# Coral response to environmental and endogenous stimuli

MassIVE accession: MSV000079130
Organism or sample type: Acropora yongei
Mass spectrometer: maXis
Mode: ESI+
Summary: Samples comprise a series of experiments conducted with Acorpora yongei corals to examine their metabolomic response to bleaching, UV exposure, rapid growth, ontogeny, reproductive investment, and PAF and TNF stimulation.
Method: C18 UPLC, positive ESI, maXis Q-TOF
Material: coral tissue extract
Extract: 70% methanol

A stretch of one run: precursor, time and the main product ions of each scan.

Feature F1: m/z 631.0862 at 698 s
mz <- c(153.0291, 157.8400, 158.9645, 169.0952, 191.0591, 192.0755, 218.9186, 219.0659, 220.0065, 226.9519, 226.9863, 227.9618, 273.1727, 277.1308, 285.0082, 294.9400, 295.9501, 319.1521, 319.2588, 352.8987, 357.1579, 357.8879, 362.9279, 401.9359, 418.2209, 420.8747, 420.9073, 424.1514, 430.9171, 431.3421, 491.3877, 513.1433, 560.3932, 568.5448, 629.4042, 629.5439)
intensity <- c(66, 45, 250, 47, 65, 50, 57, 44, 38, 999, 47, 65, 41, 44, 52, 114, 46, 33, 39, 49, 37, 42, 183, 44, 48, 49, 48, 43, 125, 33, 37, 60, 36, 56, 56, 46)

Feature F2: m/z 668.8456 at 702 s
mz <- c(106.9534, 158.9659, 198.9568, 200.9718, 226.9538, 227.9608, 228.9541, 259.9136, 262.0805, 265.9619, 276.9317, 279.1917, 294.9386, 295.9326, 296.9434, 297.0291, 326.8955, 332.9141, 362.9299, 410.2490, 424.2451, 430.9094, 472.9159, 498.9005, 548.9093, 551.3366, 566.8987, 567.0549, 567.8918, 572.8657, 598.3897, 611.5522, 630.3923, 634.8862, 635.8757, 665.4598)
intensity <- c(130, 215, 99, 140, 999, 130, 136, 94, 88, 160, 105, 110, 167, 90, 86, 99, 112, 127, 140, 97, 88, 472, 97, 312, 103, 92, 465, 99, 123, 119, 94, 101, 92, 169, 105, 198)

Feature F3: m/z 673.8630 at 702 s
mz <- c(129.9871, 158.9628, 197.9727, 200.9513, 201.9604, 226.9511, 228.9541, 234.0838, 239.9634, 242.9445, 265.9620, 266.9746, 268.9423, 294.9303, 301.2284, 317.9156, 336.9279, 358.9914, 362.9278, 363.2271, 376.9405, 378.9175, 392.1563, 393.7620, 404.9054, 420.0498, 438.8845, 502.8885, 515.8647, 526.8204, 529.2717, 531.4991, 544.8974, 604.5248, 640.8285, 671.3769)
intensity <- c(88, 224, 118, 416, 121, 325, 112, 153, 101, 116, 999, 166, 93, 103, 127, 95, 534, 108, 325, 101, 86, 99, 95, 105, 220, 88, 97, 90, 90, 114, 90, 95, 99, 110, 112, 90)

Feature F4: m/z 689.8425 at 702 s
mz <- c(90.9775, 130.0006, 150.1279, 158.9629, 174.9495, 200.9483, 226.9513, 227.9521, 230.9308, 242.9290, 265.9635, 266.9583, 272.1339, 294.9508, 319.1090, 336.9262, 337.9294, 348.9271, 352.8976, 362.9193, 401.9473, 402.9294, 404.9112, 405.9111, 420.8878, 430.9113, 441.9459, 472.8989, 473.8989, 487.2312, 498.8976, 540.8903, 552.2015, 570.8526, 571.5185, 629.5781)
intensity <- c(129, 187, 178, 393, 132, 324, 999, 135, 158, 126, 158, 135, 164, 135, 126, 388, 123, 169, 250, 135, 172, 187, 135, 152, 166, 175, 138, 212, 135, 132, 144, 123, 155, 121, 144, 123)

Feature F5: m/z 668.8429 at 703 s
mz <- c(158.9624, 159.0627, 226.9531, 227.9537, 228.9608, 242.9235, 294.9345, 294.9585, 328.9001, 361.3379, 362.6632, 362.9326, 365.9261, 397.1390, 398.2224, 429.6539, 430.9150, 431.9073, 432.9314, 443.9241, 461.0390, 464.8758, 465.2148, 466.9893, 498.8800, 498.9145, 499.9086, 531.8907, 533.0756, 536.9746, 566.8814, 567.9070, 594.8525, 603.4946, 634.8922, 665.5541)
intensity <- c(128, 76, 999, 128, 92, 90, 121, 132, 115, 97, 94, 429, 92, 79, 117, 117, 431, 110, 97, 103, 88, 92, 92, 110, 105, 119, 81, 76, 115, 110, 123, 90, 103, 85, 112, 119)

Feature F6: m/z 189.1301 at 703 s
mz <- c(86.0576, 115.0501, 117.0633, 121.1004, 128.9570, 134.0971, 134.1290, 135.1012, 144.0844, 145.0775, 148.1233, 149.1200, 150.1257, 160.1086, 161.1756, 172.1134, 173.0782, 173.1086, 174.1139, 187.1241)
intensity <- c(97, 132, 172, 216, 116, 999, 50, 354, 153, 182, 169, 736, 191, 216, 78, 182, 160, 150, 141, 94)

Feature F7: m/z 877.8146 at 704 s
mz <- c(158.9634, 200.9601, 226.9518, 227.9435, 265.9680, 268.9659, 284.9078, 299.1363, 336.9321, 343.2118, 362.9261, 364.9255, 381.3031, 401.9350, 402.9346, 404.9094, 430.9169, 431.9290, 446.8684, 468.1211, 469.9304, 472.9130, 508.5873, 522.8690, 537.9222, 538.9133, 540.8909, 540.9232, 605.9210, 608.9077, 647.9080, 650.8952, 673.0197, 741.5681, 787.8581, 855.8344)
intensity <- c(203, 245, 999, 127, 140, 120, 157, 179, 228, 181, 287, 140, 115, 240, 125, 257, 206, 122, 132, 149, 213, 333, 130, 174, 130, 125, 181, 137, 118, 284, 137, 115, 135, 118, 135, 125)

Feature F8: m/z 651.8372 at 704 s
mz <- c(147.1246, 158.9661, 200.9526, 223.9892, 226.9514, 227.0136, 242.9390, 243.9430, 264.2444, 265.9597, 268.9431, 287.9561, 297.9980, 309.0931, 310.9079, 313.0103, 337.9413, 352.9209, 369.1386, 370.2101, 378.9186, 379.9226, 380.0507, 404.9040, 412.2116, 424.8491, 430.9231, 447.3944, 464.8629, 478.2295, 515.8932, 541.4713, 559.3062, 604.3309, 633.4709, 648.4451)
intensity <- c(104, 164, 312, 175, 999, 112, 112, 205, 137, 123, 120, 115, 110, 115, 118, 145, 99, 126, 107, 110, 99, 216, 115, 93, 93, 161, 150, 118, 101, 110, 189, 120, 101, 134, 93, 96)

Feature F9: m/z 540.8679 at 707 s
mz <- c(90.9776, 129.9862, 135.0001, 158.9622, 160.9708, 176.9720, 197.9761, 200.9508, 202.0598, 220.2162, 226.9521, 227.9378, 233.0379, 242.1515, 244.9779, 253.8218, 265.9594, 268.8677, 270.9810, 271.1044, 294.9376, 295.1427, 298.9156, 299.3046, 319.1487, 336.1616, 336.9283, 373.0679, 378.9104, 520.2776)
intensity <- c(132, 389, 260, 322, 110, 129, 138, 999, 70, 147, 438, 169, 178, 175, 77, 49, 159, 101, 233, 138, 126, 113, 113, 144, 169, 159, 129, 126, 178, 144)

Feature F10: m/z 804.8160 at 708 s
mz <- c(67.9445, 129.9895, 216.9239, 226.9513, 229.0028, 239.8375, 242.9351, 276.9356, 333.9541, 361.7727, 362.9251, 396.9205, 430.9148, 432.9269, 462.8779, 492.1250, 498.9014, 501.0168, 506.3498, 530.8718, 537.9015, 560.8411, 561.4965, 566.9017, 570.3783, 598.8486, 634.8781, 666.8428, 669.3686, 675.9807, 676.8813, 702.8664, 758.9347, 770.8513, 801.6509, 802.4877)
intensity <- c(111, 106, 97, 999, 136, 102, 146, 106, 102, 125, 781, 99, 305, 102, 130, 123, 141, 125, 132, 123, 153, 102, 95, 164, 106, 183, 220, 97, 120, 116, 148, 215, 150, 217, 148, 104)

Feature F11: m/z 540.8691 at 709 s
mz <- c(129.9867, 132.9898, 158.9658, 172.9725, 197.9722, 198.9787, 200.9534, 201.0023, 202.9567, 218.8883, 221.9790, 226.9531, 246.1838, 265.9583, 280.9995, 292.8620, 294.9363, 336.9232, 362.0664, 499.3676)
intensity <- c(237, 169, 324, 188, 152, 140, 999, 182, 101, 130, 133, 380, 143, 305, 84, 175, 123, 146, 133, 110)

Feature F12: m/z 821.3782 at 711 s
mz <- c(155.1548, 158.9660, 161.1070, 162.1278, 164.1487, 200.9505, 226.9483, 242.9334, 265.9557, 294.9387, 315.0808, 323.0400, 336.9288, 343.0202, 362.9284, 431.3424, 446.9058, 465.9744, 470.9322, 472.4623, 478.9124, 489.3164, 554.8990, 566.8820, 603.8354, 668.6673, 685.4333, 686.4385, 687.4213, 687.9275, 731.8536, 757.5027, 757.5598, 759.5142, 805.5782, 819.6138)
intensity <- c(54, 83, 120, 66, 74, 70, 172, 58, 55, 59, 64, 65, 76, 57, 133, 64, 64, 68, 68, 60, 63, 72, 78, 59, 66, 55, 999, 702, 129, 72, 60, 59, 59, 67, 59, 97)

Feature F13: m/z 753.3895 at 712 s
mz <- c(158.9641, 216.9218, 226.9473, 227.9566, 229.0095, 230.9260, 236.9743, 242.9333, 244.9755, 265.9654, 294.9313, 311.9304, 313.9371, 336.9178, 362.9247, 392.9102, 430.9125, 435.1076, 446.3547, 532.8815, 635.2434, 676.6313, 685.0906, 685.4346, 686.4380, 687.4424, 688.0212, 689.4418, 689.5829, 703.4542, 705.4561, 709.3643, 709.3868, 711.3723, 712.4004, 715.6362)
intensity <- c(62, 53, 159, 45, 58, 56, 53, 50, 48, 136, 51, 45, 61, 49, 106, 69, 51, 45, 65, 56, 56, 69, 55, 999, 525, 142, 45, 48, 52, 49, 62, 79, 98, 117, 70, 53)

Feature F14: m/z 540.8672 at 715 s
mz <- c(106.9463, 129.9861, 133.9938, 153.0891, 158.9599, 159.0308, 176.0606, 176.9331, 197.9694, 198.9522, 200.9491, 201.9502, 211.1191, 219.0931, 226.9501, 227.7492, 227.9745, 230.9288, 265.9599, 282.2731, 284.2901, 307.1472, 329.8246, 336.9102, 337.1221, 353.8446, 407.2759, 471.2988, 473.7950, 481.3145, 484.2444, 537.5542, 537.5958, 538.5745, 539.2120)
intensity <- c(137, 296, 195, 111, 283, 68, 166, 124, 319, 150, 999, 153, 163, 228, 605, 52, 166, 127, 299, 166, 127, 120, 52, 94, 140, 55, 160, 140, 68, 75, 127, 124, 111, 124, 163)

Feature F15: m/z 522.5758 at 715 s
mz <- c(139.1497, 142.9622, 158.9655, 183.0983, 185.9829, 200.9556, 200.9926, 226.9440, 230.9197, 261.1222, 270.2699, 270.3059, 294.1114, 307.2135, 340.9036, 346.8787, 352.9804, 361.2050, 375.9718, 385.2316, 386.2401, 409.2946, 410.8624, 466.4207, 483.2726, 519.6777, 520.3448)
intensity <- c(403, 626, 626, 343, 775, 507, 999, 790, 626, 477, 626, 790, 552, 835, 671, 716, 582, 746, 447, 596, 566, 313, 477, 432, 730, 343, 492)

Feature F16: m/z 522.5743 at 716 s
mz <- c(123.0449, 184.0798, 200.9519, 209.0796, 226.9515, 252.8751, 252.9633, 270.2993, 270.3320, 270.9704, 284.2934, 291.1528, 298.3415, 307.1890, 307.2238, 320.9539, 336.9940, 355.2798, 357.2218, 369.2374, 412.7968, 460.3713, 464.4154, 477.2102, 505.5339, 508.2940, 512.6826, 515.1641, 516.5291, 519.2465, 519.3508)
intensity <- c(523, 642, 714, 452, 844, 832, 737, 285, 999, 547, 666, 571, 631, 618, 369, 631, 428, 464, 797, 381, 321, 500, 428, 428, 607, 250, 226, 297, 250, 452, 285)

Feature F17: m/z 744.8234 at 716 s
mz <- c(158.9664, 159.9657, 200.9560, 226.9481, 265.9608, 269.0280, 294.9276, 336.9233, 364.9402, 375.9331, 403.0336, 404.9143, 420.8907, 430.9115, 431.3376, 469.9190, 470.9228, 472.9001, 473.8966, 474.9131, 475.1647, 475.8634, 476.8060, 498.9053, 503.3571, 515.8915, 537.9035, 540.8868, 542.9259, 605.8909, 606.9046, 608.9705, 642.9251, 685.4054, 715.5715, 742.5730)
intensity <- c(336, 174, 307, 569, 212, 174, 144, 392, 159, 141, 133, 436, 136, 133, 200, 374, 174, 999, 153, 189, 133, 141, 130, 174, 139, 212, 165, 551, 147, 230, 144, 168, 133, 136, 141, 162)

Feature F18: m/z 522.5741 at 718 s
mz <- c(158.9589, 193.0744, 200.9542, 216.9184, 226.9507, 230.9211, 249.9105, 251.1295, 265.9699, 268.9350, 270.3140, 271.3031, 293.1650, 298.9142, 317.2160, 355.1844, 377.2331, 393.0897, 404.8720, 404.9041, 416.3368, 465.2035, 483.3454, 519.2543, 520.0800, 520.2433, 520.5793)
intensity <- c(367, 486, 357, 476, 999, 513, 302, 623, 476, 531, 440, 321, 348, 587, 376, 257, 357, 421, 385, 541, 266, 312, 312, 348, 302, 284, 385)

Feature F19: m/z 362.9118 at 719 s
mz <- c(90.9787, 91.0722, 104.9681, 158.9645, 159.0493, 159.9642, 160.9600, 176.9768, 179.0690, 181.9997, 226.9508, 227.0303, 227.0843, 227.9429, 230.0652, 231.0697, 232.0592, 232.0670, 242.0545, 302.7840, 305.2095, 344.2209, 361.2414)
intensity <- c(328, 207, 102, 999, 80, 134, 57, 159, 92, 124, 780, 73, 134, 140, 175, 334, 121, 207, 359, 223, 102, 200, 118)

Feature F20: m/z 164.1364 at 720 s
mz <- c(89.0943, 92.0603, 106.0654, 107.0722, 107.8438, 120.0800, 121.0898, 121.8781, 132.0592, 134.0947, 134.8618, 135.1034, 135.9317, 136.1059, 145.0739, 147.0969, 148.1103, 149.1175, 149.1472, 150.1222)
intensity <- c(59, 57, 63, 69, 28, 278, 98, 38, 55, 682, 27, 999, 20, 81, 71, 59, 180, 157, 63, 52)

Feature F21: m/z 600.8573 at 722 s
mz <- c(158.9642, 200.9449, 226.9482, 227.9521, 235.1211, 242.9175, 243.9428, 249.1513, 258.0439, 258.9014, 294.9379, 295.9357, 296.9852, 310.1119, 311.1818, 323.1360, 336.9173, 338.0873, 362.9229, 363.9241, 375.8791, 397.2214, 401.9356, 421.8793, 430.9111, 431.9185, 432.9138, 434.8829, 441.7829, 464.8273, 498.9011, 499.9165, 535.3783, 558.5890, 559.5659, 566.8839)
intensity <- c(464, 138, 999, 162, 106, 130, 138, 109, 117, 111, 244, 127, 106, 109, 114, 125, 130, 106, 527, 117, 106, 106, 132, 135, 705, 289, 109, 125, 154, 111, 382, 138, 125, 138, 130, 276)

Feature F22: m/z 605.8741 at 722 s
mz <- c(129.9903, 158.9658, 161.0928, 197.9765, 200.9512, 201.1534, 212.0976, 226.9499, 227.9596, 235.1608, 265.9641, 266.9526, 267.9649, 268.9519, 291.2717, 293.1734, 294.9392, 299.1223, 300.9148, 328.9612, 336.9216, 372.9524, 374.9189, 375.9456, 377.2617, 402.9417, 435.9211, 448.3957, 464.2782, 477.3320, 546.4498, 573.3178, 603.3553, 603.4158, 603.4531, 603.5753)
intensity <- c(142, 180, 149, 286, 999, 40, 104, 282, 97, 102, 509, 99, 88, 71, 107, 83, 147, 118, 90, 133, 114, 76, 88, 116, 80, 50, 76, 59, 154, 97, 109, 142, 92, 92, 85, 85)

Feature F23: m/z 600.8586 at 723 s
mz <- c(158.9625, 159.9628, 192.1393, 200.9463, 201.9582, 226.9495, 227.9532, 228.9560, 256.9512, 259.9170, 293.9196, 294.9328, 324.9588, 330.9415, 336.9166, 337.9256, 353.0879, 362.9216, 398.0699, 409.1406, 430.9083, 431.9155, 445.3572, 452.2040, 462.8589, 464.3973, 465.2855, 498.8938, 517.1433, 533.2242, 540.8895, 558.5623, 559.5488, 563.0699, 566.8829, 579.8923)
intensity <- c(377, 82, 129, 96, 82, 999, 104, 94, 133, 90, 86, 184, 92, 92, 129, 92, 154, 246, 102, 106, 708, 84, 104, 86, 123, 86, 96, 166, 86, 102, 98, 121, 92, 86, 184, 98)

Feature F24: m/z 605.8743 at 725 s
mz <- c(90.9767, 107.0905, 129.9868, 130.9907, 135.0025, 158.9611, 162.9295, 197.9726, 200.9508, 226.9482, 243.9535, 249.1610, 264.9310, 265.9607, 268.7933, 288.9196, 294.9335, 298.9953, 310.9329, 311.9163, 314.9746, 332.1457, 334.9407, 336.9258, 337.9304, 354.2493, 363.1635, 368.8708, 404.8940, 439.1436, 464.3088, 466.8466, 473.4143, 475.3432, 546.3341, 603.4056)
intensity <- c(221, 99, 606, 186, 157, 256, 114, 154, 594, 999, 239, 99, 154, 795, 90, 119, 265, 140, 178, 76, 151, 128, 157, 393, 137, 73, 90, 99, 102, 125, 73, 131, 76, 82, 87, 125)

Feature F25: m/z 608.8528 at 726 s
mz <- c(130.0060, 134.9998, 158.9583, 172.1268, 200.9509, 205.1156, 226.9487, 242.9265, 243.9294, 265.9598, 266.9718, 268.9362, 270.9756, 271.9636, 294.9409, 310.9181, 336.9234, 336.9717, 338.9234, 341.0941, 362.9238, 377.2302, 378.8921, 379.9214, 401.9590, 404.9136, 430.9152, 432.1144, 446.8793, 447.8813, 472.9150, 472.9585, 475.1121, 498.8924, 540.3347, 606.5117)
intensity <- c(145, 145, 461, 128, 629, 142, 658, 120, 131, 299, 307, 162, 157, 182, 165, 117, 999, 168, 208, 117, 464, 125, 131, 100, 142, 216, 293, 102, 105, 111, 111, 168, 102, 102, 122, 151)

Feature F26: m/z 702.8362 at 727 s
mz <- c(158.9627, 226.9489, 227.9545, 294.9390, 361.6651, 362.9213, 363.9166, 393.2989, 430.9108, 498.9005)
intensity <- c(102, 999, 45, 136, 22, 226, 31, 22, 86, 46)

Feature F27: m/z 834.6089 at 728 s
mz <- c(158.9620, 172.0924, 184.0710, 200.9438, 226.9474, 227.9495, 242.2842, 242.9135, 265.9576, 282.9382, 294.9306, 354.8792, 362.9243, 363.9244, 429.2264, 430.9082, 430.9640, 431.9234, 473.9100, 498.9001, 502.8507, 556.8996, 559.4762, 561.4880, 566.8869, 578.8614, 583.8566, 625.0389, 626.8326, 634.8972, 651.5502, 694.8226, 759.5540, 768.5669, 770.8229, 817.5762)
intensity <- c(282, 137, 129, 171, 717, 113, 124, 119, 132, 142, 351, 132, 440, 137, 113, 999, 129, 137, 121, 701, 116, 140, 119, 142, 358, 113, 127, 124, 137, 140, 150, 121, 145, 156, 156, 137)

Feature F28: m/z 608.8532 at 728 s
mz <- c(90.9782, 129.9868, 158.9598, 197.9673, 200.9499, 212.1460, 226.9487, 227.9495, 265.9581, 266.9544, 267.9704, 268.9551, 270.9725, 288.1812, 294.9390, 333.9468, 334.9463, 336.9224, 337.9287, 362.9132, 375.9394, 401.9346, 404.9044, 405.9138, 406.9570, 431.9244, 439.1873, 498.8915, 515.9050, 516.9094, 523.3978, 540.9719, 562.1485, 582.9001, 606.2308, 607.2946)
intensity <- c(141, 154, 130, 130, 707, 109, 784, 120, 420, 135, 122, 122, 290, 197, 122, 151, 122, 999, 98, 197, 106, 223, 252, 101, 112, 98, 98, 135, 215, 154, 101, 104, 98, 117, 135, 104)

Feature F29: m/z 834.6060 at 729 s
mz <- c(90.9742, 158.9633, 172.1076, 173.0743, 218.9149, 226.9479, 226.9824, 228.9566, 265.9615, 294.9350, 306.9847, 320.2570, 321.1622, 352.8771, 362.9221, 363.9311, 377.3018, 392.9073, 394.3564, 421.8954, 425.1367, 430.9106, 431.9302, 459.3783, 491.8560, 498.8953, 499.8950, 559.5078, 561.4867, 566.8749, 599.6517, 629.2488, 719.4158, 721.8627, 744.8369, 768.5737)
intensity <- c(77, 245, 69, 78, 99, 999, 86, 89, 87, 78, 77, 86, 72, 95, 783, 80, 80, 90, 80, 98, 70, 872, 72, 69, 81, 161, 77, 70, 89, 107, 75, 72, 72, 86, 98, 83)

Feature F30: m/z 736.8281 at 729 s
mz <- c(129.9895, 158.9592, 226.9488, 227.9533, 278.0977, 289.1441, 294.9377, 362.9268, 363.9235, 382.2856, 430.9119, 430.9671, 431.9137, 451.3138, 462.0567, 464.8973, 473.3934, 479.3399, 498.8843, 514.8587, 529.8817, 532.8958, 536.8910, 566.8837, 567.8702, 600.8512, 601.9054, 634.8716, 635.8655, 636.8950, 638.9257, 691.3766, 702.8586, 702.9422, 703.9609, 732.1547)
intensity <- c(138, 214, 999, 111, 120, 87, 169, 674, 209, 85, 374, 82, 118, 91, 87, 98, 85, 105, 93, 127, 191, 138, 87, 231, 89, 96, 136, 176, 96, 82, 91, 105, 162, 140, 85, 93)

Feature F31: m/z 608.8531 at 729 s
mz <- c(158.9576, 174.1107, 200.9487, 201.9488, 217.8620, 223.1043, 226.9498, 243.9406, 265.9587, 266.9576, 267.9664, 268.9412, 268.9628, 270.9733, 271.9688, 302.1743, 310.9044, 315.1419, 327.1748, 336.9258, 358.8727, 362.9168, 380.9171, 388.9174, 404.9102, 405.9088, 430.9113, 446.8728, 447.8932, 472.8967, 473.8958, 475.4828, 511.8776, 520.5910, 576.3871, 607.3176)
intensity <- c(152, 103, 505, 105, 121, 152, 473, 116, 276, 116, 155, 181, 113, 150, 108, 147, 134, 103, 124, 999, 155, 187, 124, 121, 423, 121, 155, 181, 266, 147, 113, 124, 124, 116, 181, 108)

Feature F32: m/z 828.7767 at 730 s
mz <- c(158.9627, 184.0683, 200.9445, 216.9203, 226.9515, 228.9643, 242.9296, 286.9070, 294.9391, 323.9311, 336.9237, 352.8969, 354.8914, 406.9269, 420.8834, 430.9127, 442.9051, 472.8895, 488.8789, 490.8828, 522.8996, 556.8788, 557.8608, 558.8719, 566.8813, 624.8231, 625.8632, 626.8245, 634.8672, 635.8555, 652.2546, 669.1559, 689.5933, 700.4644, 702.8683, 826.4872)
intensity <- c(246, 177, 149, 172, 999, 160, 143, 180, 175, 149, 155, 152, 155, 129, 243, 275, 160, 132, 240, 295, 157, 183, 143, 152, 180, 152, 137, 132, 177, 137, 132, 157, 137, 146, 155, 166)

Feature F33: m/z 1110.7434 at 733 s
mz <- c(135.0035, 158.9704, 226.9514, 227.9586, 295.9394, 326.8703, 336.9350, 349.1315, 353.0956, 362.9321, 420.8945, 430.9192, 431.9079, 433.7628, 486.9061, 498.9027, 534.8767, 566.8854, 567.8831, 634.8986, 637.1810, 651.8583, 702.8622, 703.8625, 707.4506, 770.8636, 772.8704, 838.8613, 841.0267, 851.2675, 851.9296, 885.5748, 940.8137, 964.1161, 974.8238, 1087.8622)
intensity <- c(208, 187, 999, 184, 246, 146, 177, 187, 139, 184, 205, 465, 149, 173, 180, 309, 153, 468, 250, 333, 142, 139, 531, 198, 156, 531, 149, 291, 163, 239, 184, 163, 153, 191, 163, 198)

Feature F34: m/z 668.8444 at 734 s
mz <- c(158.9628, 181.0803, 216.9234, 226.9519, 228.9570, 242.9351, 260.7257, 294.9432, 295.9426, 326.9061, 327.0069, 336.9348, 362.8590, 362.9303, 363.9265, 378.9018, 404.9135, 430.9112, 432.9092, 462.8707, 465.0115, 469.9297, 472.9047, 491.3955, 498.8992, 506.8950, 540.8814, 564.8199, 566.8951, 592.8572, 598.9493, 600.5480, 634.8723, 635.9127, 665.4206, 666.3273)
intensity <- c(260, 115, 113, 999, 185, 132, 129, 166, 145, 126, 158, 158, 118, 416, 142, 132, 129, 537, 126, 140, 158, 126, 137, 126, 193, 115, 169, 126, 320, 115, 137, 156, 204, 126, 210, 172)

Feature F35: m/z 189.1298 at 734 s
mz <- c(103.9553, 117.0629, 134.0960, 135.1021, 136.8364, 137.1229, 145.0890, 145.8235, 147.0976, 148.1155, 149.1200, 150.1205, 151.1145, 159.0926, 172.1128, 174.1264)
intensity <- c(171, 119, 999, 153, 72, 113, 130, 46, 104, 98, 185, 284, 75, 174, 148, 156)

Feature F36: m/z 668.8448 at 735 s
mz <- c(90.9790, 146.9980, 158.9619, 189.0824, 226.9472, 256.1210, 256.9753, 261.1812, 294.9330, 295.9440, 309.7175, 325.0579, 326.0202, 326.9516, 327.9059, 328.0393, 362.9251, 393.2786, 393.3220, 394.9221, 397.1202, 404.9115, 407.2697, 430.9129, 431.9245, 461.9933, 465.1942, 469.9149, 477.3994, 498.9040, 566.8824, 573.8638, 583.8519, 631.8193, 641.8285, 651.8707)
intensity <- c(110, 153, 640, 136, 990, 133, 142, 159, 148, 237, 101, 122, 145, 101, 153, 107, 261, 130, 125, 136, 145, 125, 139, 999, 165, 110, 125, 174, 136, 298, 753, 136, 127, 104, 104, 119)

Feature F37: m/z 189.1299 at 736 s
mz <- c(106.0616, 118.0615, 119.0713, 130.0658, 134.0950, 135.1001, 146.0946, 147.0584, 148.1128, 149.1210, 159.1093, 160.1088, 173.1031, 174.1169, 175.1357)
intensity <- c(120, 118, 111, 111, 999, 81, 84, 96, 101, 442, 107, 129, 148, 176, 96)

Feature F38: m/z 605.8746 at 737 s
mz <- c(90.9792, 128.9540, 129.9889, 158.9664, 197.9753, 198.9563, 200.9511, 226.9506, 227.9548, 239.9567, 243.9345, 256.9599, 265.9607, 266.9545, 268.9612, 298.2163, 298.9075, 301.2104, 331.1762, 336.9212, 353.1958, 361.1696, 362.9262, 381.0425, 400.9933, 408.4844, 433.2978, 444.1441, 448.3692, 504.8797, 519.2682, 570.8750, 587.3110, 603.3994, 603.4523, 603.5060)
intensity <- c(172, 151, 210, 317, 166, 92, 866, 809, 145, 95, 101, 119, 999, 127, 113, 136, 130, 166, 125, 127, 107, 145, 148, 166, 110, 127, 166, 139, 142, 157, 125, 95, 184, 145, 119, 130)

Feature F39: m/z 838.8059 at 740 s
mz <- c(113.8701, 158.9633, 226.9517, 227.9583, 228.9583, 258.1485, 294.9403, 362.9287, 363.0183, 363.9383, 364.9214, 366.0608, 369.8719, 429.1617, 430.9150, 431.9239, 432.9112, 432.9507, 435.9332, 498.9000, 501.9336, 503.0088, 506.8681, 566.8838, 567.8732, 567.9084, 605.8807, 607.0276, 615.5845, 634.8816, 635.5140, 635.8785, 702.8882, 768.6160, 770.8381, 835.6444)
intensity <- c(57, 185, 929, 86, 59, 51, 191, 924, 50, 124, 41, 41, 45, 49, 999, 94, 45, 51, 43, 337, 44, 47, 41, 215, 63, 67, 46, 65, 45, 41, 43, 46, 51, 42, 44, 60)

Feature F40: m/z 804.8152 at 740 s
mz <- c(158.9643, 184.0679, 226.9519, 226.9835, 243.9350, 294.9301, 362.9297, 363.9386, 393.2960, 394.8881, 405.3337, 422.8810, 430.9247, 431.9160, 433.3276, 438.8842, 472.8938, 498.8943, 505.1580, 515.9061, 542.4702, 566.8952, 567.8938, 567.9365, 568.9044, 627.8661, 634.8696, 641.0851, 669.1816, 702.8690, 703.8923, 704.8694, 734.4938, 741.5060, 772.8506, 802.3054)
intensity <- c(127, 132, 999, 124, 132, 132, 635, 171, 111, 158, 111, 185, 564, 140, 111, 145, 150, 319, 124, 121, 127, 182, 121, 116, 111, 116, 179, 116, 108, 264, 116, 127, 129, 132, 116, 127)
